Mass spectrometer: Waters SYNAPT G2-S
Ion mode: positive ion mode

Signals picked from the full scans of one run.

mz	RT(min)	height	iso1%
267.122	2.47	1.2e3	-
179.071	2.47	3.7e2	-
241.105	2.49	4.1e3	-
385.147	2.49	3.3e3	-
304.121	2.49	2.0e3	-
322.131	2.49	1.9e3	-
401.183	2.49	1.7e3	-
330.227	2.49	1.6e3	-
148.040	2.49	1.5e3	-
209.117	2.49	1.4e3	-
369.152	2.51	2.4e3	-
224.093	2.51	6.4e2	-
293.137	2.51	5.8e2	-
234.149	2.52	7.4e3	-
190.123	2.52	7.0e3	13
270.080	2.52	6.7e3	16
181.086	2.52	2.8e3	-
223.096	2.52	2.4e3	-
156.066	2.54	6.3e3	-
166.123	2.54	4.2e3	-
196.095	2.54	2.9e3	-
155.107	2.54	2.3e3	-
343.185	2.54	2.2e3	-
149.060	2.54	9.8e2	-
128.071	2.54	8.1e2	-
282.131	2.54	7.4e2	-
123.045	2.54	7.3e2	-
194.118	2.54	7.3e2	-
242.139	2.56	6.7e3	-
389.118	2.56	4.7e3	-
139.112	2.56	3.7e3	-
259.096	2.56	3.0e3	-
178.086	2.56	1.6e3	-
107.050	2.56	1.4e3	-
355.172	2.56	9.3e2	-
264.121	2.57	4.3e3	-
224.128	2.57	3.7e3	-
1035.222	2.57	1.1e3	-
183.102	2.57	1.0e3	-
280.121	2.57	1.0e3	-
174.092	2.59	4.1e3	-
180.139	2.59	4.0e3	-
248.126	2.59	3.9e3	-
150.092	2.59	2.0e3	-
208.134	2.59	2.0e3	-
170.081	2.59	1.8e3	-
158.082	2.59	1.6e3	-
225.110	2.61	8.8e2	-
173.083	2.61	7.3e2	-
187.111	2.61	5.6e2	-
233.093	2.63	4.4e3	-
410.181	2.63	2.9e3	-
186.092	2.63	2.5e3	-
130.050	2.63	1.4e3	-
192.103	2.63	1.3e3	-
120.081	2.63	5.5e2	-
117.071	2.63	3.8e2	-
173.117	2.64	7.6e3	-
188.071	2.64	6.7e3	-
160.076	2.64	4.2e3	-
118.065	2.64	2.5e3	-
387.105	2.64	2.3e3	-
146.060	2.64	2.0e3	-
130.066	2.64	2.0e3	-
267.120	2.64	1.8e3	-
209.116	2.64	1.3e3	-
132.081	2.64	1.1e3	-
181.049	2.64	7.9e2	-
144.081	2.64	7.9e2	-
253.143	2.64	6.7e2	-
229.121	2.64	6.1e2	-
169.123	2.66	6.7e3	-
151.112	2.66	4.0e3	-
385.147	2.66	3.6e3	-
297.167	2.66	2.1e3	-
491.804	2.66	1.9e3	-
207.066	2.66	1.9e3	-
532.645	2.66	1.7e3	-
366.175	2.66	1.5e3	-
195.100	2.66	1.2e3	-
427.194	2.66	1.1e3	-
247.133	2.66	9.6e2	-
280.095	2.66	9.6e2	-
451.123	2.66	6.7e2	-
251.128	2.66	6.6e2	-
203.143	2.66	4.1e2	-
167.107	2.68	4.6e3	-
196.133	2.68	3.3e3	-
133.101	2.68	2.5e3	-
224.129	2.68	2.1e3	-
221.128	2.68	2.0e3	-
121.102	2.68	1.9e3	-
193.159	2.68	1.0e3	-
447.090	2.68	9.7e2	-
186.113	2.68	7.0e2	-
445.076	2.69	4.0e3	-
173.133	2.69	2.8e3	-
153.092	2.69	2.0e3	-
204.102	2.69	1.2e3	-
273.168	2.69	1.0e3	-
275.092	2.69	5.7e2	-
279.159	2.69	5.0e2	-
235.169	2.69	4.8e2	-
287.146	2.72	3.4e3	-
177.054	2.72	1.3e3	-
181.086	2.72	7.2e2	-
145.029	2.72	6.1e2	-
203.107	2.72	4.8e2	-
269.136	2.74	4.0e3	-
135.100	2.74	1.6e3	-
282.131	2.74	1.3e3	-
383.131	2.74	7.7e2	-
162.092	2.76	7.0e3	-
249.123	2.76	3.1e3	-
161.108	2.76	2.0e3	-
179.118	2.76	9.9e2	-
212.107	2.76	7.9e2	-
246.044	2.77	4.4e3	-
385.146	2.77	2.4e3	-
186.092	2.77	2.0e3	-
190.086	2.77	1.5e3	-
501.173	2.79	4.2e3	-
387.162	2.79	2.0e3	-
193.086	2.79	1.9e3	-
174.059	2.79	1.6e3	-
159.081	2.79	1.6e3	-
207.100	2.79	1.3e3	-
287.092	2.79	1.1e3	-
369.152	2.79	8.9e2	-
120.996	2.79	8.4e2	-
173.097	2.79	7.4e2	-
137.060	2.79	5.4e2	-
189.091	2.79	5.2e2	-
175.076	2.79	4.0e2	-
109.065	2.79	3.4e2	-
144.081	2.79	3.2e2	-
107.049	2.81	2.4e3	-
285.148	2.81	2.3e3	-
147.081	2.81	1.4e3	-
221.117	2.81	6.1e2	-
177.091	2.81	6.0e2	-
153.055	2.81	4.5e2	-
285.075	2.83	2.3e3	-
133.101	2.83	2.2e3	-
189.127	2.83	2.1e3	-
423.162	2.83	2.0e3	-
119.086	2.83	1.3e3	-
238.145	2.83	8.5e2	-
233.153	2.83	5.2e2	-
151.076	2.83	4.2e2	-
371.168	2.84	1.9e3	-
191.107	2.84	1.8e3	-
177.127	2.84	5.9e2	-
231.138	2.84	5.5e2	-
159.117	2.84	5.0e2	-
361.148	2.84	4.5e2	-
307.150	2.84	3.5e2	-
250.144	2.86	2.3e3	-
429.209	2.86	2.1e3	-
330.174	2.86	7.5e2	-
491.118	2.88	7.0e3	-
235.108	2.88	4.1e3	-
277.118	2.88	2.8e3	-
331.127	2.88	2.6e3	-
134.097	2.88	2.5e3	-
237.148	2.88	2.2e3	-
268.155	2.88	2.1e3	-
197.117	2.88	2.0e3	-
149.060	2.88	1.9e3	-
371.206	2.88	1.6e3	-
225.044	2.88	1.4e3	-
209.080	2.88	6.6e2	-
316.211	2.88	4.7e2	-
240.160	2.90	5.8e3	-
213.185	2.90	5.3e3	14
242.139	2.90	2.7e3	-
275.091	2.90	2.5e3	-
257.081	2.90	8.7e2	-
181.049	2.90	5.6e2	-
251.165	2.90	4.6e2	-
121.102	2.91	7.5e3	-
271.060	2.91	6.3e3	21
387.162	2.91	6.0e3	14
427.168	2.91	5.4e3	-
195.175	2.91	5.4e3	-
389.217	2.91	3.2e3	-
107.086	2.91	2.9e3	-
135.117	2.91	2.2e3	-
235.167	2.91	2.1e3	-
149.132	2.91	1.1e3	-
447.093	2.91	1.1e3	-
109.102	2.91	1.0e3	-
525.129	2.91	1.0e3	-
214.085	2.91	8.2e2	-
382.206	2.91	7.3e2	-
473.171	2.91	6.5e2	-
137.133	2.91	6.1e2	-
321.167	2.91	5.0e2	-
267.157	2.93	6.0e3	-
170.060	2.93	3.6e3	-
237.112	2.93	7.4e2	-
346.222	2.95	4.1e3	-
226.144	2.95	3.6e3	-
225.149	2.95	4.0e2	-
207.100	2.96	9.5e2	-
269.172	2.99	4.0e3	22
130.050	2.99	3.6e3	-
297.167	2.99	3.0e3	-
203.128	2.99	2.8e3	-
151.076	2.99	2.2e3	-
225.110	2.99	1.5e3	-
309.167	2.99	1.4e3	-
330.136	2.99	1.3e3	-
111.081	2.99	1.1e3	-
109.065	2.99	9.6e2	-
251.139	2.99	8.2e2	-
351.016	2.99	7.5e2	-
374.253	2.99	4.0e2	-
203.144	2.99	3.8e2	-
240.121	3.01	6.7e3	-
266.138	3.01	4.7e3	-
401.141	3.01	3.5e3	-
308.151	3.01	1.9e3	-
185.117	3.01	1.8e3	-
149.096	3.01	1.6e3	-
191.143	3.01	1.5e3	-
157.123	3.01	1.4e3	-
330.228	3.01	1.3e3	-
191.108	3.01	8.0e2	-
396.187	3.01	6.2e2	-
195.137	3.01	6.2e2	-
264.120	3.03	6.7e3	-
167.107	3.03	5.0e3	9
139.112	3.03	3.0e3	-
125.096	3.03	2.1e3	-
369.151	3.03	7.8e2	-
231.137	3.03	5.4e2	-
447.091	3.04	4.5e3	20
147.080	3.04	4.2e2	-
249.148	3.04	3.1e2	-
123.044	3.06	6.9e3	-
419.133	3.06	5.7e3	-
219.138	3.06	5.4e3	-
457.088	3.06	5.1e3	-
308.104	3.06	4.4e3	-
107.050	3.06	3.4e3	-
133.065	3.06	2.8e3	-
309.111	3.06	2.7e3	-
267.101	3.06	2.5e3	-
285.112	3.06	2.1e3	-
479.166	3.06	2.1e3	-
211.169	3.06	1.4e3	-
295.152	3.06	1.2e3	-
193.159	3.08	1.5e3	-
245.154	3.08	5.6e2	-
435.113	3.10	4.7e3	-
547.069	3.10	3.1e3	-
465.073	3.10	3.1e3	-
411.155	3.10	2.6e3	-
175.148	3.10	1.5e3	-
319.061	3.10	1.0e3	-
144.081	3.10	4.5e2	-
181.086	3.11	2.9e3	-
244.028	3.11	1.9e3	-
413.215	3.11	1.8e3	-
121.065	3.11	9.7e2	-
302.194	3.11	8.8e2	-
132.081	3.11	7.9e2	-
113.986	3.11	4.9e2	-
273.076	3.13	3.7e3	-
237.123	3.15	5.9e3	-
279.134	3.15	3.8e3	-
204.103	3.15	1.7e3	-
150.092	3.15	1.1e3	-
276.126	3.15	7.5e2	-
133.101	3.16	1.6e3	-
253.143	3.16	1.2e3	-
193.122	3.16	1.2e3	-
311.144	3.16	9.1e2	-
221.154	3.16	7.7e2	-
293.136	3.16	5.3e2	-
199.020	3.16	3.1e2	-
133.065	3.18	7.5e3	10
226.144	3.18	5.6e3	-
339.122	3.18	5.1e3	20
147.044	3.18	4.9e3	-
859.240	3.18	4.9e3	-
255.102	3.18	4.8e3	-
285.112	3.18	3.9e3	-
401.123	3.18	3.2e3	-
347.092	3.18	3.0e3	-
263.055	3.18	2.1e3	-
189.055	3.18	2.0e3	-
165.055	3.18	2.0e3	-
149.060	3.18	1.7e3	-
219.065	3.18	1.5e3	-
105.070	3.18	1.3e3	-
151.112	3.18	1.3e3	-
337.107	3.18	1.3e3	-
517.113	3.18	8.7e2	-
137.060	3.18	8.4e2	-
269.136	3.20	1.3e3	-
165.128	3.20	1.2e3	-
350.162	3.20	9.1e2	-
225.149	3.20	8.5e2	-
555.049	3.20	5.6e2	-
332.152	3.20	5.3e2	-
240.159	3.22	3.6e3	-
259.097	3.22	2.2e3	-
147.117	3.22	1.2e3	-
273.112	3.22	8.8e2	-
1132.115	3.22	6.7e2	137
159.117	3.22	4.2e2	-
121.102	3.23	6.6e3	-
110.060	3.23	5.2e3	-
260.126	3.23	5.0e3	-
135.117	3.23	3.7e3	-
119.086	3.23	2.1e3	-
294.110	3.23	2.1e3	-
191.143	3.23	1.8e3	-
145.102	3.23	1.7e3	-
357.188	3.23	1.4e3	-
220.134	3.23	1.1e3	-
372.145	3.23	1.0e3	-
376.222	3.26	1.1e3	-
189.127	3.26	8.8e2	-
209.153	3.26	7.9e2	-
425.178	3.26	7.5e2	-
247.132	3.26	4.0e2	-
268.155	3.26	3.5e2	-
235.133	3.28	3.0e3	-
275.126	3.28	1.7e3	-
266.139	3.28	1.7e3	-
217.122	3.28	1.5e3	-
207.137	3.28	7.9e2	-
306.132	3.28	7.4e2	-
267.157	3.28	5.0e2	-
412.141	3.30	2.3e3	26
331.081	3.30	2.1e3	-
396.110	3.30	1.4e3	-
123.081	3.30	5.1e2	-
256.154	3.31	5.8e3	14
181.123	3.31	2.3e3	-
477.102	3.31	2.0e3	-
265.143	3.31	5.7e2	-
195.100	3.31	5.6e2	-
227.059	3.33	2.9e3	13
431.134	3.33	1.5e3	-
297.167	3.33	1.4e3	-
280.152	3.33	1.3e3	-
233.076	3.33	1.2e3	-
216.137	3.33	1.0e3	-
401.176	3.33	9.7e2	-
139.006	3.33	4.6e2	-
309.167	3.33	3.8e2	-
211.094	3.35	3.3e3	-
311.183	3.35	1.8e3	-
430.128	3.35	1.7e3	-
161.060	3.35	1.3e3	-
251.126	3.35	1.1e3	-
385.182	3.35	8.6e2	-
199.180	3.35	8.3e2	-
513.132	3.35	6.9e2	-
330.136	3.35	5.4e2	-
235.169	3.35	4.8e2	-
207.101	3.35	4.0e2	-
237.109	3.35	3.3e2	-
197.129	3.36	6.9e3	-
273.112	3.36	1.3e3	-
466.169	3.36	1.1e3	-
471.125	3.36	8.0e2	-
153.055	3.36	7.4e2	-
267.139	3.36	4.5e2	-
295.152	3.38	1.0e3	-
227.126	3.38	8.2e2	-
358.222	3.40	2.8e3	21
335.022	3.40	2.7e3	-
541.802	3.40	2.1e3	54
223.132	3.40	3.6e2	-
197.081	3.42	2.0e3	-
293.137	3.42	1.9e3	-
282.180	3.42	1.7e3	-
477.103	3.42	1.1e3	-
1162.530	3.42	5.7e2	-
130.066	3.43	5.7e3	-
271.060	3.43	2.4e3	-
277.047	3.43	2.0e3	22
165.091	3.43	1.7e3	-
193.086	3.43	1.4e3	-
257.080	3.43	6.1e2	-
859.191	3.43	3.5e2	-
399.163	3.43	3.1e2	-
238.105	3.45	5.6e3	11
141.091	3.45	3.3e3	-
238.143	3.45	2.0e3	-
170.118	3.45	1.4e3	19
198.112	3.45	1.2e3	-
216.123	3.45	1.1e3	-
1162.702	3.45	8.2e2	-
254.070	3.45	7.7e2	-
